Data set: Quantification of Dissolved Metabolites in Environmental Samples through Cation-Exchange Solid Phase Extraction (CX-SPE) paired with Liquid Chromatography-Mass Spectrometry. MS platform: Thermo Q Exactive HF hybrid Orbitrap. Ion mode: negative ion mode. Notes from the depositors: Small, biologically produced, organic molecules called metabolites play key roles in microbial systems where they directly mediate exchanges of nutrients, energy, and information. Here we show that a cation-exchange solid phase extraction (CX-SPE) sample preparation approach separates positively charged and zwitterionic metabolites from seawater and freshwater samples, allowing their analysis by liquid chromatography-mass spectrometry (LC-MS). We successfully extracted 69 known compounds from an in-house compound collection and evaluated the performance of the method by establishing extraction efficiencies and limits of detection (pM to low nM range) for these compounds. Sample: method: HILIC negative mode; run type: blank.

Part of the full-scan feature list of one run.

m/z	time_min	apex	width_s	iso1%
97.028	2.25	3.7e4	18	-
76.003	2.25	3.6e4	9	-
117.055	2.27	2.4e5	5	-
186.113	2.27	2.3e5	4	-
113.023	2.27	1.3e5	6	-
99.044	2.27	6.2e4	18	-
99.008	2.27	4.9e4	15	-
243.088	2.27	4.6e4	27	-
227.129	2.27	4.4e4	5	-
88.047	2.27	3.6e4	12	-
181.062	2.27	3.5e4	7	-
211.912	2.29	7.2e4	13	-
164.035	2.29	5.9e4	72	-
436.165	2.29	5.7e4	3	-
61.011	2.29	5.3e4	10	-
503.208	2.29	4.1e4	16	-
310.130	2.29	3.7e4	21	-
172.970	2.30	8.3e4	24	-
119.034	2.30	7.9e4	32	-
145.086	2.30	6.6e4	10	-
420.170	2.30	6.1e4	17	-
243.100	2.30	4.7e4	24	-
147.031	2.30	4.3e4	14	-
120.971	2.30	4.0e4	7	-
379.138	2.30	3.6e4	63	-
122.024	2.30	3.6e4	64	-
79.956	2.32	2.0e5	63	-
87.008	2.32	1.7e5	83	-
471.943	2.32	5.9e4	18	-
257.940	2.32	4.3e4	31	-
167.053	2.33	1.3e5	24	-
140.071	2.33	1.1e5	36	-
156.066	2.33	8.3e4	27	-
118.008	2.33	7.5e4	18	-
178.054	2.33	5.0e4	21	-
300.980	2.33	4.6e4	32	-
214.080	2.35	2.3e5	19	-
102.055	2.35	1.3e5	143	-
250.948	2.35	8.7e4	29	-
328.925	2.35	4.4e4	7	-
154.959	2.37	8.6e4	14	-
188.919	2.38	1.8e5	13	-
190.917	2.38	1.5e5	14	-
61.018	2.38	1.1e5	4	-
166.014	2.43	3.4e4	11	-
61.001	2.44	1.6e5	8	-
212.016	2.46	6.0e4	22	-
96.969	2.46	4.8e4	9	-
91.039	2.47	3.9e4	8	-
167.053	2.49	1.4e5	16	-
127.003	2.49	5.0e4	16	-
134.059	2.49	3.5e4	8	-
207.087	2.51	1.2e5	12	-
61.027	2.51	5.2e4	11	-
114.935	2.52	2.3e5	12	-
140.985	2.54	3.8e4	69	-
61.010	2.57	4.0e4	10	-
144.975	2.57	3.8e4	45	-
126.986	2.57	3.6e4	13	-
115.014	2.57	3.4e4	7	-
98.955	2.58	3.6e4	18	-
147.056	2.60	4.0e4	15	-
227.113	2.62	5.9e4	33	-
421.170	2.62	4.4e4	40	-
61.017	2.63	2.4e5	11	-
102.055	2.63	1.3e5	260	-
212.236	2.63	4.3e4	15	-
126.030	2.63	3.9e4	23	-
205.073	2.63	3.7e4	16	-
127.039	2.65	7.8e4	46	-
61.027	2.66	7.5e4	10	-
82.960	2.66	4.0e4	57	-
166.014	2.66	3.6e4	8	-
142.040	2.68	6.0e4	11	-
93.045	2.68	5.6e4	29	-
230.105	2.68	4.3e4	14	-
200.057	2.68	4.2e4	36	-
182.047	2.68	4.1e4	21	-
241.085	2.68	3.9e4	20	-
197.083	2.68	3.5e4	27	-
88.039	2.70	4.0e4	27	-
111.044	2.70	3.7e4	11	-
168.030	2.71	3.8e4	10	-
214.080	2.73	2.2e5	23	-
228.205	2.74	4.6e4	33	-
146.046	2.74	4.2e4	12	-
178.054	2.74	4.2e4	43	-
116.024	2.76	1.5e5	9	-
188.094	2.76	8.9e4	5	-
148.062	2.76	8.4e4	6	-
158.047	2.76	8.3e4	8	-
176.082	2.76	6.0e4	17	-
199.073	2.76	5.7e4	23	-
147.030	2.76	5.3e4	27	-
201.089	2.76	4.9e4	30	-
211.074	2.76	4.1e4	7	-
172.070	2.76	3.9e4	12	-
116.958	2.76	3.7e4	77	-
139.062	2.76	3.6e4	11	-
193.073	2.76	3.5e4	7	-
83.049	2.78	4.4e4	25	-
250.145	2.78	3.5e4	21	-
201.113	2.78	3.4e4	31	-
123.901	2.79	2.0e5	10	-
136.862	2.79	8.6e4	11	-
130.930	2.79	4.3e4	8	-
339.905	2.81	2.2e5	7	-
134.864	2.81	1.9e5	10	-
171.831	2.81	1.6e5	9	-
167.053	2.81	1.1e5	9	-
61.027	2.81	7.1e4	19	-
173.828	2.81	5.0e4	6	-
127.896	2.81	4.1e4	10	-
125.899	2.82	8.3e4	11	-
346.872	2.82	6.7e4	8	-
227.110	2.82	4.0e4	14	-
348.870	2.82	3.8e4	9	-
95.983	2.82	3.5e4	17	-
382.207	2.82	3.3e4	7	-
222.970	2.86	3.8e4	73	-
140.046	2.86	3.7e4	13	-
258.922	2.87	4.5e4	27	-
93.008	2.89	2.4e5	6	-
214.080	2.89	2.1e5	21	16
69.008	2.89	1.7e5	6	-
123.067	2.89	1.3e5	7	-
108.019	2.89	1.3e5	7	-
107.037	2.89	9.7e4	6	-
104.024	2.89	9.4e4	6	-
108.039	2.89	7.2e4	7	-
112.039	2.89	7.1e4	13	-
109.051	2.89	7.0e4	16	-
211.074	2.89	5.4e4	10	-
187.073	2.89	5.0e4	17	-
151.051	2.89	4.4e4	13	-
176.057	2.89	4.2e4	10	-
154.061	2.89	4.0e4	10	-
91.039	2.89	3.4e4	23	-
137.071	2.89	3.3e4	12	-
167.053	2.90	1.1e5	14	-
218.105	2.90	3.7e4	20	-
126.904	2.90	3.7e4	14	-
226.181	2.90	3.4e4	46	-
61.116	2.93	1.6e5	7	-
61.017	2.93	1.3e5	4	-
313.931	2.93	3.7e4	17	-
212.131	2.95	6.6e4	8	-
94.997	2.95	3.5e4	95	-
76.987	3.01	7.2e4	9	-
195.082	3.01	5.7e4	30	-
94.004	3.03	4.0e4	12	-
193.073	3.03	3.8e4	11	-
255.100	3.03	3.8e4	18	-
141.091	3.05	4.8e4	9	-
94.962	3.05	3.3e4	70	-
313.932	3.08	3.6e4	9	-
115.039	3.09	1.7e5	53	-
169.053	3.12	6.9e4	32	-
328.156	3.12	4.5e4	58	-
227.101	3.12	3.7e4	8	-
340.149	3.12	3.4e4	8	-
128.054	3.14	9.3e4	14	-
119.034	3.14	6.2e4	18	-
130.057	3.14	5.1e4	15	-
166.014	3.14	3.5e4	24	-
196.065	3.16	1.2e5	269	-
257.240	3.16	3.6e4	41	-
61.116	3.17	1.4e5	11	-
288.910	3.17	4.0e4	9	-
419.187	3.17	3.6e4	46	-
212.134	3.19	6.0e4	26	-
108.995	3.19	3.4e4	27	-
211.912	3.20	5.1e4	15	-
136.991	3.22	9.2e4	16	-
212.019	3.23	5.6e4	9	-
193.073	3.23	3.8e4	8	-
61.017	3.27	2.4e5	14	-
95.975	3.27	7.9e4	37	-
170.072	3.27	4.7e4	27	-
61.017	3.28	1.7e5	10	-
61.027	3.28	8.0e4	25	-
61.998	3.28	7.1e4	60	-
141.074	3.28	6.6e4	28	-
194.076	3.33	1.4e5	59	-
172.142	3.33	4.2e4	29	-
154.959	3.33	4.1e4	26	-
148.070	3.36	4.9e4	13	-
172.070	3.36	4.6e4	8	-
158.035	3.36	4.6e4	15	-
229.084	3.36	4.2e4	13	-
159.030	3.39	4.1e4	13	-
254.104	3.39	3.5e4	21	-
248.080	3.41	4.6e4	29	-
189.078	3.42	2.4e5	5	-
187.062	3.42	2.1e5	11	-
173.083	3.42	2.0e5	8	-
160.051	3.42	1.9e5	4	-
116.024	3.42	1.9e5	13	-
61.001	3.42	1.8e5	13	-
108.019	3.42	1.8e5	5	-
161.082	3.42	1.6e5	5	-
141.000	3.42	1.6e5	59	-
113.035	3.42	1.5e5	11	-
200.094	3.42	1.4e5	8	-
190.073	3.42	1.4e5	9	-
174.078	3.42	1.4e5	6	-
94.029	3.42	1.3e5	5	-
125.035	3.42	1.3e5	5	-
183.067	3.42	1.2e5	11	-
210.078	3.42	1.2e5	7	-
152.046	3.42	1.1e5	7	-
148.062	3.42	1.1e5	5	-
84.019	3.42	9.9e4	14	-
98.035	3.42	9.9e4	5	-
142.040	3.42	9.1e4	9	-
108.039	3.42	8.9e4	8	-
203.093	3.42	8.7e4	17	-
61.027	3.42	8.7e4	9	-
224.093	3.42	8.3e4	7	-
200.057	3.42	7.7e4	24	-
151.051	3.42	7.6e4	8	-
117.019	3.42	7.6e4	19	-
211.074	3.42	7.4e4	11	-
178.073	3.42	7.4e4	3	-
227.105	3.42	7.3e4	31	-
117.045	3.42	7.0e4	5	-
193.073	3.42	6.9e4	16	-
187.073	3.42	6.8e4	6	-
178.062	3.42	6.8e4	23	-
237.090	3.42	6.4e4	23	-
149.082	3.42	6.3e4	7	-
122.024	3.42	6.1e4	8	-
255.100	3.42	6.0e4	33	-
207.088	3.42	5.8e4	23	-
232.084	3.42	5.6e4	5	-
227.100	3.42	5.5e4	15	-
126.030	3.42	5.3e4	5	-
94.004	3.42	5.2e4	30	-
101.035	3.42	5.0e4	37	-
162.030	3.42	4.8e4	21	-
241.085	3.42	4.7e4	6	-
251.105	3.42	4.6e4	6	-
242.105	3.42	3.9e4	15	-
187.081	3.42	3.8e4	8	-
135.019	3.42	3.7e4	10	-
160.070	3.42	3.4e4	9	-
177.078	3.44	2.4e5	5	-
162.067	3.44	2.2e5	8	-
134.072	3.44	2.1e5	5	-
172.062	3.44	2.1e5	7	-
135.067	3.44	2.0e5	8	-
149.046	3.44	1.9e5	5	-
198.078	3.44	1.8e5	5	-
67.029	3.44	1.8e5	15	-
162.078	3.44	1.6e5	22	-
160.062	3.44	1.4e5	6	-
202.073	3.44	1.3e5	8	-
184.062	3.44	1.2e5	8	-
158.046	3.44	1.2e5	8	-
165.077	3.44	1.0e5	29	-
188.057	3.44	1.0e5	9	-
94.040	3.44	9.8e4	6	-
93.020	3.44	9.1e4	6	-
191.094	3.44	8.3e4	11	-
95.060	3.44	7.9e4	5	-
133.059	3.44	7.5e4	18	-
115.029	3.44	7.0e4	17	-
137.046	3.44	6.6e4	7	-
134.059	3.44	6.3e4	40	-
218.105	3.44	5.9e4	9	-
205.073	3.44	5.8e4	8	-
115.050	3.44	4.5e4	42	-
82.960	3.44	4.5e4	23	-
125.071	3.44	4.2e4	33	-
137.071	3.44	4.1e4	22	-
165.041	3.44	3.9e4	59	-
164.057	3.44	3.6e4	16	-
129.091	3.47	9.7e4	33	-
269.249	3.47	4.4e4	64	-
93.008	3.49	2.0e5	24	-
198.954	3.50	4.4e4	48	-
63.961	3.50	3.4e4	19	-
76.003	3.52	6.0e4	19	-
167.053	3.53	1.2e5	32	-
61.027	3.53	7.4e4	25	-
168.030	3.53	3.6e4	50	-
222.970	3.53	3.5e4	36	-
386.183	3.55	4.1e4	26	-
131.043	3.55	3.6e4	16	-
239.093	3.56	3.7e4	15	-
250.145	3.56	3.5e4	23	-
195.953	3.58	5.2e4	6	-
284.941	3.58	4.9e4	7	-
169.086	3.58	4.8e4	8	-
176.094	3.58	4.7e4	23	-
147.056	3.58	4.4e4	14	-
93.018	3.58	4.2e4	23	-
125.899	3.58	3.9e4	10	-
251.105	3.58	3.5e4	6	-
123.067	3.60	1.5e5	12	-
212.017	3.60	7.7e4	63	-
109.051	3.60	7.4e4	12	-
84.027	3.60	7.2e4	15	-
285.271	3.60	4.6e4	163	-
131.070	3.60	4.1e4	42	-
322.064	3.60	3.7e4	5	-
243.180	3.60	3.6e4	8	-
79.956	3.61	2.3e5	120	-
61.116	3.61	1.5e5	4	-
117.020	3.61	7.5e4	9	-
111.974	3.61	6.5e4	6	-
201.089	3.61	5.9e4	24	-
146.046	3.61	5.2e4	9	-
132.019	3.61	3.9e4	7	-
183.004	3.61	3.8e4	122	-
269.103	3.64	4.0e4	40	-
158.035	3.64	3.6e4	27	-
167.053	3.66	9.1e4	4	-
94.931	3.66	3.9e4	16	-
215.082	3.66	3.5e4	9	-
155.071	3.67	1.2e5	6	-
225.077	3.69	3.6e4	27	-
257.939	3.69	3.4e4	12	-
87.008	3.71	1.8e5	64	-
204.896	3.71	4.5e4	7	-
83.043	3.71	4.1e4	8	-
108.019	3.72	2.1e5	3	-
69.008	3.72	1.9e5	8	-
107.037	3.72	1.2e5	6	-
104.024	3.72	1.1e5	8	-
93.045	3.72	7.4e4	23	-
113.023	3.72	6.7e4	22	-
96.044	3.72	5.5e4	25	-
170.082	3.72	4.3e4	29	-
223.073	3.72	3.6e4	8	-
61.116	3.74	1.3e5	8	-
221.154	3.74	5.8e4	16	-
182.046	3.74	4.3e4	6	-
229.084	3.74	3.6e4	6	-
218.068	3.74	3.5e4	7	-
117.928	3.74	3.4e4	12	-
211.912	3.75	6.5e4	20	-
227.097	3.75	4.7e4	15	-
195.082	3.75	4.6e4	21	-
61.017	3.77	2.4e5	8	-
61.036	3.77	7.6e4	45	-
76.003	3.77	7.1e4	15	-
141.000	3.78	1.6e5	35	-
288.910	3.78	5.0e4	29	-
94.962	3.80	4.2e4	129	-
167.053	3.81	1.4e5	17	-
300.980	3.81	5.7e4	19	-
174.954	3.83	5.8e4	23	-
99.044	3.83	5.6e4	40	-
471.943	3.83	4.1e4	26	-
277.145	3.83	4.1e4	7	-
139.937	3.83	4.1e4	55	-
212.130	3.85	7.0e4	10	-
164.065	3.85	4.0e4	13	-
269.249	3.85	3.9e4	19	-
232.925	3.86	1.4e5	26	-
286.912	3.86	1.3e5	43	-
288.058	3.86	6.4e4	37	-
101.034	3.86	4.4e4	15	-
168.030	3.86	4.3e4	35	-
144.975	3.86	4.0e4	21	-
94.040	3.88	8.8e4	9	-
147.030	3.88	6.1e4	8	-
257.240	3.88	4.8e4	62	-
242.105	3.88	4.5e4	22	-
328.156	3.88	4.1e4	28	-
135.970	3.88	3.7e4	10	-
149.046	3.89	1.9e5	6	-
89.013	3.89	1.8e5	9	-
134.071	3.89	1.8e5	7	-
123.067	3.89	1.5e5	4	-
115.029	3.89	9.0e4	7	-
237.090	3.89	8.0e4	7	-
155.035	3.89	6.7e4	13	-
146.054	3.89	6.5e4	8	-
122.071	3.89	5.9e4	9	-
223.073	3.89	5.1e4	7	-
108.044	3.89	4.8e4	25	-
141.066	3.89	4.3e4	7	-
94.997	3.91	4.7e4	54	-
180.077	3.96	4.7e4	14	-
126.030	3.96	3.8e4	20	-
139.062	3.96	3.5e4	12	-
61.003	3.97	1.2e5	4	-
187.073	3.97	4.3e4	28	-
166.014	3.97	3.9e4	21	-
199.098	3.99	4.9e4	27	-
76.003	3.99	4.0e4	5	-
83.043	3.99	3.7e4	19	-
151.039	4.00	3.8e4	49	-
257.940	4.00	3.5e4	15	-
292.192	4.02	4.2e4	9	-
155.018	4.02	4.1e4	14	-
260.129	4.02	3.8e4	21	-
277.145	4.02	3.3e4	9	-
